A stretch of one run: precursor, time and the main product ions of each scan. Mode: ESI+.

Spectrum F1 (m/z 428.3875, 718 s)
125.1317	3
144.9954	4
146.9843	5
148.0369	3
158.9780	3
159.0031	3
162.9704	4
170.9998	3
217.9928	3
219.1390	4
255.0573	3
257.1059	3
258.0981	3
260.1332	4
271.1123	3
273.2177	3
279.0844	4
294.2147	3
328.2651	3
336.1198	3
343.1385	3
370.2247	4
373.2218	3
399.1808	3
414.3590	4
425.2703	3
426.0085	3
428.3873	100

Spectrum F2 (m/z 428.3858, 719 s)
86.0954	5
99.9814	4
131.0028	3
154.8718	3
155.0128	3
158.9530	4
158.9705	6
169.0015	3
189.1193	3
194.1246	3
211.0058	3
219.0242	3
223.0138	3
225.0579	4
230.1501	4
258.1013	4
259.1854	3
280.2446	3
313.2493	4
315.1980	3
332.1591	3
341.1570	3
341.2378	3
412.3509	4
412.4070	4
426.2903	3
426.4067	3
428.3873	100

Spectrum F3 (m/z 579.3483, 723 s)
90.9770	7
111.0368	10
158.9658	10
176.0988	9
195.0984	10
195.1234	10
245.0652	6
289.0655	8
309.1681	7
315.1386	7
327.2270	7
345.2343	8
354.2118	11
395.0974	11
398.2330	7
443.1732	6
444.1404	7
454.2263	6
455.1801	10
464.1727	8
489.2389	6
493.2444	7
518.5353	6
533.1906	7
535.3224	7
577.2343	7
577.4137	9
579.3482	100

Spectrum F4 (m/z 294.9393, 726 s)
74.9394	14
86.0310	10
90.9752	8
98.9606	9
115.9635	100
116.9702	13
117.9598	65
118.9610	9
119.9535	21
133.9744	16
143.0017	8
172.0858	8
185.0657	8
188.0796	9
193.0547	11
199.8697	9
209.0904	10
211.9471	29
213.9357	8
214.9920	9
227.1418	8
229.9530	13
231.9496	9
234.1973	11
249.9659	8
253.1123	8
254.1348	8
293.1919	8

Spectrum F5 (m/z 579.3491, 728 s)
45.0331	11
216.0574	8
227.0874	12
255.0480	10
259.1022	10
273.1030	9
310.9214	8
315.1418	7
324.1833	8
327.2276	16
331.1242	12
353.2506	9
356.1183	9
373.2209	9
399.1377	8
417.9687	9
423.1787	8
433.0126	9
453.2097	13
476.1764	9
511.2952	9
530.3526	9
530.8013	10
551.3726	8
561.4957	10
564.3969	11
577.3749	8
579.3470	100

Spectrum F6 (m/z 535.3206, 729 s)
111.0430	15
155.0254	14
163.0011	14
219.1687	10
226.0405	12
236.0595	10
240.2191	11
261.0995	11
279.1413	12
345.8142	11
390.2560	15
395.0458	12
396.2518	10
399.7854	14
409.1884	14
415.8136	11
426.8014	12
443.0725	12
485.3119	12
491.3256	10
492.2998	12
501.2362	10
517.4312	11
532.4341	11
533.3347	14
533.3635	14
533.4197	11
535.3232	100

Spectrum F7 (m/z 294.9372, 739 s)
98.9643	10
115.9634	100
116.9709	10
117.9589	73
118.9767	9
119.9558	11
120.9565	10
124.0844	7
126.9640	8
133.9736	22
136.9666	7
147.9668	9
158.9660	11
161.9645	8
172.0855	9
185.9730	11
186.9631	8
187.9620	7
188.0765	14
193.0736	7
211.9440	7
223.1059	7
231.9480	12
236.8906	8
249.9842	7
254.2795	9
255.1366	9
278.1951	8

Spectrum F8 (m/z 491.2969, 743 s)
90.9749	14
137.1341	17
139.8666	11
148.1216	11
149.0545	12
175.1184	11
182.0193	11
199.8972	9
202.9951	15
209.8753	13
244.8841	8
275.0772	10
321.0977	14
326.9050	13
330.8416	12
336.8052	10
357.0449	15
361.1707	10
407.1795	8
421.1916	10
426.7945	10
434.2371	10
445.3047	11
447.2743	10
460.2184	10
489.3017	14
489.3746	10
491.2932	100

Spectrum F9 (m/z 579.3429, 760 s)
155.0210	4
230.1959	5
248.9705	7
265.1786	7
303.1261	6
309.1711	9
313.2143	6
315.1416	5
319.1454	5
392.9852	5
435.2440	6
453.2033	6
454.1993	4
480.2917	5
487.2216	5
491.1830	5
493.2690	6
495.7976	7
515.0491	4
561.5178	7
576.3917	6
577.3370	10
577.3976	5
577.7766	6
579.3407	100

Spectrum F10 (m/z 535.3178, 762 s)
158.0530	14
189.0082	14
201.0043	11
207.0749	9
238.0984	13
249.1025	18
261.1127	13
269.0190	13
271.1457	23
272.1286	13
279.1382	15
313.0599	12
318.7943	13
333.1457	11
351.2285	11
370.8142	9
390.2753	14
407.6573	14
415.8009	21
454.8016	12
465.1143	11
465.7790	11
493.3226	15
495.8380	13
496.8300	12
532.3264	14
533.4067	15
535.3146	100

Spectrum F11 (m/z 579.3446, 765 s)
155.0655	12
177.0923	7
228.0954	8
331.1129	10
371.0816	9
373.0371	6
439.1883	8
458.5562	6
483.0182	7
486.3661	8
493.2291	6
494.8109	5
528.1966	11
533.3625	5
536.2679	10
549.3138	10
579.3383	100

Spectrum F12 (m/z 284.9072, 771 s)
115.9613	63
116.9664	37
117.9572	37
150.9489	17
174.8601	28
186.1595	14
192.8709	100
194.8658	41
195.8608	16
202.8627	30
208.8857	18
210.8800	74
212.8764	34
215.8856	37
216.8836	14
217.8770	31
220.8658	45
222.8588	32
228.8898	42
230.8809	33
231.8890	14
233.8979	83
235.8866	20
236.8719	22
238.8728	33
240.8723	19
251.9035	20
256.8867	18

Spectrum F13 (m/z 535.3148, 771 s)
141.1087	10
211.0980	11
227.1230	8
254.9456	7
271.1051	7
318.7856	11
336.1223	11
336.7932	8
365.8035	7
379.6572	9
387.2828	8
409.1769	7
421.7502	11
433.1754	8
438.2418	8
441.7903	7
442.8061	10
459.8112	9
466.3604	8
469.0946	8
480.8129	8
488.3393	8
490.8068	8
498.3441	7
504.5537	12
532.0486	9
533.3715	8
535.3133	100

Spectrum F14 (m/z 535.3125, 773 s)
121.0607	8
155.0227	6
176.1219	6
202.0358	7
217.9952	7
270.8559	6
293.0927	6
299.1816	7
318.8206	6
319.8116	9
379.2383	8
381.7898	6
410.0381	6
440.8354	6
441.7920	7
443.3451	6
449.2032	6
462.8119	6
466.1063	6
476.2896	7
479.8101	7
492.2779	8
532.3724	6
532.4655	6
532.5475	8
533.3334	13
533.4149	7
535.3140	100

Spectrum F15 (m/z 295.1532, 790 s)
76.9310	11
98.9557	10
103.8516	7
115.9356	6
115.9603	100
117.9555	55
118.9645	7
119.9513	51
120.9538	11
133.9684	29
134.9718	8
135.9658	7
137.9581	9
139.9938	8
147.9435	7
148.9583	11
149.9473	7
156.9849	7
179.1030	6
211.0231	8
229.9546	6
233.9440	8
237.1076	6
247.9639	14
249.9554	6
264.1395	6
266.2728	10
270.9773	6

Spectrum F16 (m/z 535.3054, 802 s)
133.0952	8
135.0078	7
175.0545	11
202.8777	9
215.8773	11
224.9070	7
236.8610	7
243.1152	9
258.9201	8
268.9242	8
289.8903	10
302.7937	9
318.7756	11
336.7900	10
360.1344	8
378.0709	9
401.0438	11
409.2057	9
422.8078	7
424.7901	8
441.8010	8
447.2548	9
453.7691	8
459.7953	8
470.1146	8
475.8205	7
533.3486	7
535.3053	100

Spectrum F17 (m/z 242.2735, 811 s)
67.9666	6
100.1070	24
115.9604	12
116.9679	5
126.9790	6
130.1525	8
130.9452	6
141.9563	8
142.1523	100
143.1593	7
148.9490	15
157.0899	5
161.0863	6
180.0782	7
184.1986	8
185.2011	8
186.2132	19
187.2135	9
190.8707	10
192.8669	4
198.0330	8
210.8725	6
215.8760	6
217.8549	7
219.8663	7
233.8922	6
237.9162	5
242.2739	61

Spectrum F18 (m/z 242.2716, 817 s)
98.9536	8
100.1059	29
101.1047	8
114.9507	9
115.9567	7
116.9638	8
128.1342	14
129.1353	6
130.1554	17
142.1524	47
143.1597	12
143.9639	7
146.0029	9
156.9741	6
169.1149	12
171.0724	8
173.1088	6
184.0761	7
184.1953	20
185.2011	8
186.2099	23
192.8627	11
211.1169	7
213.1377	7
225.0859	6
232.8489	8
240.0961	9
242.2710	100

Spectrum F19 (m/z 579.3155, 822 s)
137.1059	11
149.8923	6
155.0590	8
158.9520	6
173.0843	9
220.9909	11
229.1678	9
243.0548	7
246.0515	7
303.0301	7
303.2101	10
315.1211	8
331.0735	7
338.1603	10
344.2039	8
351.1311	7
373.2131	10
378.9919	8
405.1909	8
443.1151	11
444.9917	6
451.2658	7
453.1737	6
533.3353	6
536.3004	8
548.3080	11
550.3626	7
579.3184	100

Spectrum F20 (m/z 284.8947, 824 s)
74.9317	16
115.9577	49
116.9655	35
117.9520	26
148.9539	16
192.8612	71
194.8566	49
202.8508	25
204.8593	17
210.8726	100
211.8726	23
212.8678	25
215.8763	53
217.8745	20
220.8550	53
222.8500	18
228.8820	57
230.8564	22
230.8774	25
232.8588	14
233.8875	28
235.8781	20
238.8635	45
240.8587	29
246.8888	19
249.8460	14
251.8935	24
256.8741	16

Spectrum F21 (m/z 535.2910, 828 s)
133.0923	12
141.0059	11
183.0511	11
189.0019	9
199.0437	13
199.9843	13
205.0307	9
218.9912	12
219.8657	10
226.9367	9
248.9841	12
272.0993	10
278.7996	10
281.1045	10
312.1418	11
321.1116	10
350.9511	11
368.9078	11
369.1297	10
381.7748	13
394.7621	13
448.7300	11
449.2017	9
453.7548	10
466.9073	13
477.7885	15
477.7966	11
535.2891	100

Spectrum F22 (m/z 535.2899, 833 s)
153.9830	8
164.9765	10
168.0004	7
181.9735	7
199.0401	9
219.1521	7
243.1024	8
267.0721	10
291.0820	7
301.0450	8
303.1456	9
319.7796	8
326.1848	7
328.1731	8
332.3455	7
336.7799	9
362.1383	11
398.7675	12
401.2483	6
408.7553	7
409.1589	8
412.2164	9
447.7519	7
496.8046	8
532.3541	11
533.2442	7
533.2792	8
535.2904	100

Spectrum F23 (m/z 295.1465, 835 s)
54.0134	9
76.9321	11
109.0430	9
114.9517	18
115.9575	67
116.9612	25
117.9534	100
118.9573	18
133.9640	9
135.9606	9
136.9634	11
144.9441	9
158.9525	10
172.0834	12
175.0163	9
197.0881	10
211.9397	8
212.2167	9
229.9418	15
231.9334	10
232.0617	9
237.1003	10
248.9462	8
249.9516	13
250.9576	9
254.2622	8
293.1485	9
293.1770	11

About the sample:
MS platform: maXis
Study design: Human breast milk was extracted with different solvents to compare extraction efficiency for untargeted metabolomics. Runs include blanks, dilution tests and solvent screen samples.
This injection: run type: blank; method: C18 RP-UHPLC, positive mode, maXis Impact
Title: Breast Milk metabolomics - Solvent Screen
Keywords: Breast Milk
MassIVE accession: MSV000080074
